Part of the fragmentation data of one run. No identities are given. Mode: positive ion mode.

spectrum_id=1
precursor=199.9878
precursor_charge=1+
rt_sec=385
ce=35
Peak m/z | I(rel)
159.0990 | 100
176.9708 | 5

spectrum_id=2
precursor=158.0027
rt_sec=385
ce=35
Peak m/z | I(rel)
107.0414 | 28
117.0628 | 100

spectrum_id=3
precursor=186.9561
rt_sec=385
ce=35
Peak m/z | I(rel)
97.0483 | 15
114.9803 | 28
124.9940 | 24
129.0195 | 10
141.0382 | 19
143.0222 | 24
144.9301 | 3
146.0240 | 100
157.1241 | 12
163.9715 | 9

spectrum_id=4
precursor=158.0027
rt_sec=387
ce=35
Peak m/z | I(rel)
107.0434 | 28
117.0581 | 100

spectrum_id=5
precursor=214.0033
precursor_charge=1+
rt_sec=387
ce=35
Peak m/z | I(rel)
172.9578 | 100

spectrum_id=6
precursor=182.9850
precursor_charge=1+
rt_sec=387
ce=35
Peak m/z | I(rel)
141.9581 | 100

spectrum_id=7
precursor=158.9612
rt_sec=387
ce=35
Peak m/z | I(rel)
97.0348 | 61
107.0082 | 28
115.0666 | 11
117.0133 | 100
118.0540 | 16
129.0175 | 5

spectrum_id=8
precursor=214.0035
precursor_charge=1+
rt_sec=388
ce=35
Peak m/z | I(rel)
172.9441 | 100

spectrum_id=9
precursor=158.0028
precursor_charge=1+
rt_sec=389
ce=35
Peak m/z | I(rel)
107.0568 | 27
117.0129 | 100

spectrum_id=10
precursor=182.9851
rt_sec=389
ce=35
Peak m/z | I(rel)
141.9618 | 100

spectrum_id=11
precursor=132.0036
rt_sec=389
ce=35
Peak m/z | I(rel)
88.0905 | 100
91.0518 | 3
102.0190 | 3
104.1196 | 38
113.9985 | 7
117.9864 | 4

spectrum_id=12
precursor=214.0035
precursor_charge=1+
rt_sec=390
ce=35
Peak m/z | I(rel)
172.9478 | 100

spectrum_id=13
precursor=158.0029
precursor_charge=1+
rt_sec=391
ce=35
Peak m/z | I(rel)
107.0946 | 30
117.0412 | 100

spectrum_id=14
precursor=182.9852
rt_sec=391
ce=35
Peak m/z | I(rel)
141.9837 | 100

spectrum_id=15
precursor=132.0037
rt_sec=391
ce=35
Peak m/z | I(rel)
88.0767 | 100
91.0027 | 3
101.9458 | 3
104.0740 | 38
113.9780 | 7
117.9502 | 3
122.1451 | 2

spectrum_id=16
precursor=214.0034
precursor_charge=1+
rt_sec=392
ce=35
Peak m/z | I(rel)
172.9524 | 100

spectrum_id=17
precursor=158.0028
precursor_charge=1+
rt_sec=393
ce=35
Peak m/z | I(rel)
107.0533 | 29
117.0251 | 100

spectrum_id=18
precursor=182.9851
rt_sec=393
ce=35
Peak m/z | I(rel)
141.9972 | 100

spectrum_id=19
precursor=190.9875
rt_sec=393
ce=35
Peak m/z | I(rel)
132.0500 | 8
145.0051 | 71
147.0268 | 3
149.1059 | 6
150.0463 | 6
158.9930 | 100
160.1669 | 2
161.0329 | 9
173.0218 | 3
176.9757 | 26

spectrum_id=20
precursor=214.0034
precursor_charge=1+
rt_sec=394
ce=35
Peak m/z | I(rel)
172.9848 | 100

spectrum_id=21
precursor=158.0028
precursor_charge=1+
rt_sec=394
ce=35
Peak m/z | I(rel)
107.0466 | 29
117.0281 | 100

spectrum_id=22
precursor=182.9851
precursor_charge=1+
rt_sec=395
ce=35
Peak m/z | I(rel)
141.9941 | 100

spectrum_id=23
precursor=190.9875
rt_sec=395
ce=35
Peak m/z | I(rel)
132.0732 | 8
144.9942 | 73
147.0119 | 4
149.0804 | 5
150.0828 | 5
158.9774 | 100
161.0268 | 9
173.0057 | 2
176.9114 | 27

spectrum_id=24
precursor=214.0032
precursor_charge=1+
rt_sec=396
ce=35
Peak m/z | I(rel)
172.9401 | 100

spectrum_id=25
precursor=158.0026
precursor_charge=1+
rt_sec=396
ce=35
Peak m/z | I(rel)
107.0224 | 28
117.0118 | 100

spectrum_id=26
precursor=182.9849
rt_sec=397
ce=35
Peak m/z | I(rel)
142.0929 | 100

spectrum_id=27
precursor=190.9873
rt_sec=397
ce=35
Peak m/z | I(rel)
132.1076 | 8
145.0202 | 72
147.0252 | 3
149.1086 | 4
150.0792 | 7
159.0000 | 100
161.0180 | 9
176.8922 | 28

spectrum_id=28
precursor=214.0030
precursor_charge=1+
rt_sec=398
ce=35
Peak m/z | I(rel)
172.9607 | 100

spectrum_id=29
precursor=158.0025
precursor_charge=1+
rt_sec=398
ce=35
Peak m/z | I(rel)
107.0279 | 28
117.0275 | 100

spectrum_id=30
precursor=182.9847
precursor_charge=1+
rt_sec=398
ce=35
Peak m/z | I(rel)
142.1216 | 100

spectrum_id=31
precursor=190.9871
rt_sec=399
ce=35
Peak m/z | I(rel)
132.0591 | 7
145.0325 | 69
147.0459 | 3
149.0340 | 3
150.0671 | 6
159.0143 | 100
160.9948 | 6
176.9374 | 25

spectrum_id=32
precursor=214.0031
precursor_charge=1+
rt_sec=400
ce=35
Peak m/z | I(rel)
172.9778 | 100

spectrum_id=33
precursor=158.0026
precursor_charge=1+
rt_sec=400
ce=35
Peak m/z | I(rel)
107.0568 | 28
117.0380 | 100

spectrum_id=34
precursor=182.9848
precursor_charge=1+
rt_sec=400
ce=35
Peak m/z | I(rel)
141.9663 | 100

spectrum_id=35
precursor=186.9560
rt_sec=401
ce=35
Peak m/z | I(rel)
97.0325 | 17
115.0293 | 29
125.0964 | 23
128.9853 | 11
140.9581 | 9
143.1665 | 18
145.1632 | 8
145.9939 | 100
156.9769 | 31
163.9281 | 10

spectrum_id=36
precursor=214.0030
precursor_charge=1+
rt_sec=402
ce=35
Peak m/z | I(rel)
173.0049 | 100

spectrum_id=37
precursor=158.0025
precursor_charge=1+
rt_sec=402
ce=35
Peak m/z | I(rel)
107.0249 | 29
117.0114 | 100

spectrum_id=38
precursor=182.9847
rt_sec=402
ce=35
Peak m/z | I(rel)
142.1136 | 100

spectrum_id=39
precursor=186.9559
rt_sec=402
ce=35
Peak m/z | I(rel)
97.0554 | 15
115.0093 | 27
125.0056 | 23
129.0517 | 8
140.9832 | 8
143.0119 | 21
144.9457 | 4
145.9603 | 100
157.0242 | 24
163.9286 | 9

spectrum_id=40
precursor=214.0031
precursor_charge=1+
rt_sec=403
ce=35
Peak m/z | I(rel)
172.9683 | 100

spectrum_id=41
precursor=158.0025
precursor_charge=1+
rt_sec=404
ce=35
Peak m/z | I(rel)
107.0567 | 30
117.0481 | 100

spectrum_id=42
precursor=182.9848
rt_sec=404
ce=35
Peak m/z | I(rel)
141.9848 | 100

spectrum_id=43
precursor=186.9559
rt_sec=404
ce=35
Peak m/z | I(rel)
97.0689 | 15
115.0094 | 28
125.0256 | 24
129.0234 | 10
141.0497 | 9
143.0263 | 21
145.1769 | 6
146.0000 | 100
157.0541 | 27
164.0733 | 8

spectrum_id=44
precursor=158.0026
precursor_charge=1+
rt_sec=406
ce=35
Peak m/z | I(rel)
107.0190 | 28
117.0456 | 100

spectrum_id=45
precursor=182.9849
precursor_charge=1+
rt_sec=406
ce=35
Peak m/z | I(rel)
142.0174 | 100

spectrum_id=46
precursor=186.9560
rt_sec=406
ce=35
Peak m/z | I(rel)
97.0796 | 14
115.0708 | 25
125.0019 | 19
129.0889 | 9
141.0282 | 11
142.8876 | 22
145.8968 | 100
156.9687 | 35
163.8816 | 8
168.9863 | 4

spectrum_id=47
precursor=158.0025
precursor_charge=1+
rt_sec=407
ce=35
Peak m/z | I(rel)
107.0559 | 29
117.0255 | 100

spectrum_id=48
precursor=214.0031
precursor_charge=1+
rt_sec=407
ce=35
Peak m/z | I(rel)
173.0097 | 100
196.0311 | 4

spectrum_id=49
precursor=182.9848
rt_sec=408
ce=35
Peak m/z | I(rel)
142.1088 | 100

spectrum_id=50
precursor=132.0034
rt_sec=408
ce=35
Peak m/z | I(rel)
88.0999 | 100
91.0938 | 3
104.0604 | 36
114.0788 | 5
121.9833 | 2

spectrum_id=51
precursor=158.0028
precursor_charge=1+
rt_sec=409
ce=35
Peak m/z | I(rel)
107.0494 | 28
114.0435 | 2
116.9910 | 100

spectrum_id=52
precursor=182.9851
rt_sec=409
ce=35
Peak m/z | I(rel)
142.0095 | 100

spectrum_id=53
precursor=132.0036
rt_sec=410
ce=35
Peak m/z | I(rel)
88.0852 | 100
91.0017 | 3
104.0718 | 35
113.9831 | 5
122.1553 | 2

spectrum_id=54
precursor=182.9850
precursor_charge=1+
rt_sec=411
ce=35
Peak m/z | I(rel)
142.0268 | 100

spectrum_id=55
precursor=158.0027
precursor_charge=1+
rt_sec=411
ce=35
Peak m/z | I(rel)
107.0527 | 29
114.1110 | 2
117.0204 | 100

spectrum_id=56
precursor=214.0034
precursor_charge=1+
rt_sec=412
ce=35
Peak m/z | I(rel)
172.9827 | 100
191.0518 | 2
196.0648 | 10

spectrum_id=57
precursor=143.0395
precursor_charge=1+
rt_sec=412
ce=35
Peak m/z | I(rel)
97.0917 | 2
99.0891 | 3
102.1112 | 100
114.9735 | 13
120.0246 | 9
125.0083 | 9
128.9612 | 4

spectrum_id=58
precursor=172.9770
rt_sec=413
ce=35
Peak m/z | I(rel)
114.0425 | 3
125.0174 | 2
127.0317 | 90
128.0029 | 4
129.0091 | 8
131.1330 | 17
132.0420 | 100
142.9568 | 78
144.1039 | 3
150.0000 | 4

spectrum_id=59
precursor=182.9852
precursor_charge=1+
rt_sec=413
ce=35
Peak m/z | I(rel)
142.0934 | 100

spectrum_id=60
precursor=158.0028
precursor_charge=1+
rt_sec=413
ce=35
Peak m/z | I(rel)
107.0662 | 27
114.1030 | 3
117.0646 | 100

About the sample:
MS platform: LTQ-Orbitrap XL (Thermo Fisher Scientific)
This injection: blank or medium control
Project: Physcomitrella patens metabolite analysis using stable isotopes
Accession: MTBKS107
